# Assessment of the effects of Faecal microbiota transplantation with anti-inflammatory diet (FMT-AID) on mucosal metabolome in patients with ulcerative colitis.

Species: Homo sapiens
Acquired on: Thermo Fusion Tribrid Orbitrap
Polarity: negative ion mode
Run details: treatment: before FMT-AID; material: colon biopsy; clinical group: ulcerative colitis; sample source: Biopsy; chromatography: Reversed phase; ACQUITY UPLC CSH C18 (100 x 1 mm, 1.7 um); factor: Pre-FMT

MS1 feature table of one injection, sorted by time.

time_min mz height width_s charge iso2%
6.65 379.0506 8.8e3 18 - -
6.65 187.9419 8.4e3 21 - -
6.65 173.1183 6.6e3 11 - -
6.65 192.9934 5.9e3 39 - -
6.68 327.0724 5.2e4 23 1 -
6.68 261.1246 3.8e4 46 - -
6.68 550.2523 3.2e4 16 1 -
6.68 112.9990 2.1e4 37 - -
6.68 440.8891 2.0e4 167 - -
6.68 661.7824 1.9e4 7 - -
6.68 300.1931 1.8e4 16 - -
6.68 514.8935 1.4e4 100 - -
6.68 194.0763 1.2e4 25 - -
6.68 449.2044 1.2e4 11 - -
6.68 604.2297 1.2e4 9 - -
6.68 155.0713 6.7e3 14 - -
6.68 240.9030 6.7e3 14 - -
6.68 218.9634 6.3e3 12 - -
6.71 279.0236 7.6e4 37 - -
6.71 161.0818 6.5e4 11 - -
6.71 150.0559 6.4e4 41 1 -
6.71 91.0132 4.8e4 11 - -
6.71 818.8903 2.6e4 7 2 -
6.71 90.9933 2.3e4 14 - -
6.71 399.2252 2.2e4 11 - -
6.71 324.5294 1.9e4 149 - -
6.71 444.2466 1.5e4 12 - -
6.71 402.1343 1.3e4 7 - -
6.71 89.0334 1.2e4 149 - -
6.71 316.5318 1.2e4 124 - -
6.71 252.0047 1.1e4 32 - -
6.71 116.9424 8.3e3 20 - -
6.71 388.9510 8.2e3 21 - -
6.71 195.0662 7.9e3 30 - -
6.71 137.0355 7.7e3 21 - -
6.71 418.0970 7.5e3 46 - -
6.71 142.9289 7.4e3 57 - -
6.71 174.9814 7.0e3 69 - -
6.74 417.2357 4.2e4 11 - -
6.74 332.1254 3.1e4 7 - -
6.74 338.9684 2.5e4 39 - -
6.74 324.0040 2.4e4 41 - -
6.74 282.1097 1.9e4 7 - -
6.74 391.9914 1.2e4 34 - -
6.74 194.0164 1.1e4 23 - -
6.74 472.2414 9.3e3 18 - -
6.74 156.0301 9.1e3 105 - -
6.74 71.0136 8.6e3 144 - -
6.74 319.1401 6.5e3 14 - -
6.74 142.9248 6.3e3 16 - -
6.76 248.9606 8.3e4 229 - -
6.76 118.0409 6.9e4 14 - -
6.76 456.2466 5.9e4 11 1 -
6.76 149.0243 3.8e4 18 - -
6.76 376.1518 2.7e4 7 - -
6.76 342.1673 1.7e4 16 - -
6.76 632.2247 1.4e4 12 - -
6.76 550.1869 1.1e4 18 - -
6.76 387.2253 1.1e4 11 - -
6.76 289.9344 9.8e3 137 - -
6.76 342.0598 7.9e3 25 - -
6.76 276.9686 7.4e3 18 - -
6.79 685.3065 3.9e4 7 2 -
6.79 326.2088 2.3e4 20 - -
6.79 233.1031 1.4e4 16 - -
6.79 194.0511 1.4e4 34 - -
6.79 199.0070 1.3e4 204 - -
6.79 174.9605 9.1e3 37 - -
6.79 298.1411 8.8e3 18 - -
6.79 369.2146 8.0e3 9 - -
6.82 173.0931 1.3e4 14 - -
6.82 605.2219 1.2e4 9 - -
6.82 90.9081 6.3e3 52 - -
6.85 531.2787 4.1e4 11 - -
6.85 327.1176 4.0e4 7 - -
6.85 743.4066 3.2e4 9 1 -
6.85 241.1195 3.0e4 9 - -
6.85 413.2044 2.8e4 9 - -
6.85 393.1880 1.0e4 16 - -
6.85 381.2147 8.8e3 9 - -
6.88 435.1340 2.4e4 50 - -
6.88 385.1441 1.9e4 7 - -
6.88 229.1195 1.8e4 11 - -
6.88 359.0555 1.6e4 9 - -
6.88 295.1069 1.4e4 7 - -
6.88 215.0926 1.3e4 62 - -
6.88 221.0457 1.2e4 7 - -
6.88 518.2987 1.2e4 7 - -
6.88 416.1501 1.1e4 11 - -
6.88 463.1837 9.6e3 7 - -
6.88 401.2044 8.0e3 9 - -
6.88 357.2145 7.2e3 12 - -
6.88 330.8994 7.2e3 25 - -
6.91 543.2787 3.4e4 9 - -
6.91 385.2460 2.4e4 11 - -
6.91 630.3109 2.3e4 9 - -
6.91 173.5394 2.1e4 55 - -
6.91 293.9713 2.0e4 36 - -
6.91 243.1239 1.2e4 18 - -
6.91 243.1715 1.1e4 9 - -
6.91 399.1887 7.9e3 9 - -
6.91 280.0940 6.5e3 9 - -
6.91 259.0226 6.3e3 44 - -
6.94 552.2025 6.5e4 11 1 -
6.94 510.1531 4.7e4 12 1 -
6.94 344.1829 3.0e4 11 - -
6.94 177.9570 1.9e4 217 - -
6.94 603.3188 1.8e4 7 - -
6.94 219.9516 1.6e4 208 - -
6.94 181.0505 1.4e4 21 - -
6.94 203.0925 1.3e4 7 - -
6.94 651.2859 1.3e4 7 - -
6.94 572.1237 7.3e3 7 - -
6.94 257.1033 7.3e3 11 - -
6.94 153.0556 5.9e3 25 - -
6.97 324.0583 6.8e4 18 1 10
6.97 588.2163 2.2e4 28 - -
6.97 438.5667 1.7e4 69 - -
6.97 200.9863 7.4e3 39 - -
6.97 213.0770 6.6e3 9 - -
6.97 330.9210 6.5e3 16 - -
6.97 127.0035 6.4e3 16 - -
7.00 597.2720 3.1e4 9 2 -
7.00 314.1724 3.0e4 7 - -
7.00 681.3162 1.8e4 7 - -
7.00 652.2950 1.4e4 12 - -
7.00 433.1731 1.2e4 7 - -
7.00 300.1355 9.4e3 14 - -
7.00 316.1881 7.1e3 7 - -
7.00 228.1243 7.1e3 16 - -
7.00 446.5643 7.0e3 12 - -
7.03 394.1622 7.7e4 9 - -
7.03 576.2361 1.7e4 7 - -
7.03 220.0616 1.3e4 12 - -
7.03 383.1927 1.1e4 7 - -
7.03 356.1466 1.1e4 9 - -
7.03 73.0293 9.7e3 119 - -
7.03 500.2728 9.5e3 12 - -
7.03 510.2570 8.5e3 7 - -
7.03 85.0293 8.2e3 48 - -
7.03 112.0515 8.0e3 121 - -
7.03 218.9635 6.0e3 12 - -
7.03 377.1830 5.7e3 7 - -
7.06 557.1926 8.4e4 12 1 -
7.06 630.2633 4.8e4 11 1 -
7.06 358.1986 3.9e4 11 - -
7.06 363.1200 3.1e4 9 - -
7.06 560.2941 1.8e4 7 - -
7.06 579.1746 1.1e4 9 - -
7.06 237.0617 7.1e3 43 - -
7.06 147.0662 7.1e3 14 - -
7.06 169.0506 7.0e3 23 - -
7.06 172.9579 6.7e3 44 - -
7.06 221.0820 6.6e3 21 - -
7.06 390.8745 5.8e3 14 - -
7.09 241.0654 6.4e4 14 - -
7.09 784.4945 1.4e4 9 - -
7.09 309.0529 6.5e3 7 - -
7.09 252.0515 6.0e3 14 - -
7.09 145.9416 5.8e3 11 - -
7.12 238.9129 1.7e4 108 - -
7.12 233.0069 1.4e4 14 - -
7.12 544.2794 1.3e4 20 - -
7.12 289.1294 1.1e4 46 - -
7.12 403.2022 8.3e3 7 - -
7.12 576.8641 7.5e3 12 - -
7.12 202.9610 6.7e3 37 - -
7.12 143.9353 5.9e3 12 - -
7.12 168.9810 5.7e3 21 - -
7.15 401.2407 5.5e4 11 1 -
7.15 161.0277 1.9e4 7 - -
7.15 343.1400 1.2e4 7 - -
7.15 196.9853 1.1e4 11 - -
7.15 209.0456 1.1e4 21 - -
7.15 179.0713 7.2e3 21 - -
7.18 158.0822 9.9e4 12 1 -
7.18 421.1368 4.4e4 7 - -
7.18 681.2354 2.3e4 23 1 -
7.18 395.1932 2.2e4 14 - -
7.18 378.1673 1.7e4 7 - -
7.18 116.9307 1.1e4 73 - -
7.18 365.1930 9.4e3 11 - -
7.18 297.0366 6.8e3 21 - -
7.18 363.1776 6.5e3 7 - -
7.18 203.0866 5.6e3 14 - -
7.21 285.1709 7.3e4 9 - -
7.21 366.1309 4.0e4 21 - -
7.21 281.1396 3.2e4 9 - -
7.21 373.2095 1.8e4 9 - -
7.21 193.0142 1.8e4 55 - -
7.21 384.1666 1.7e4 7 - -
7.21 257.1033 1.5e4 11 - -
7.21 406.1358 1.3e4 181 - -
7.21 164.0716 9.4e3 103 - -
7.21 174.9605 8.1e3 39 - -
7.21 200.0353 7.4e3 12 - -
7.21 161.0818 6.9e3 16 - -
7.21 173.1183 6.7e3 18 - -
7.21 320.8865 6.3e3 14 - -
7.24 216.0490 2.9e4 14 - -
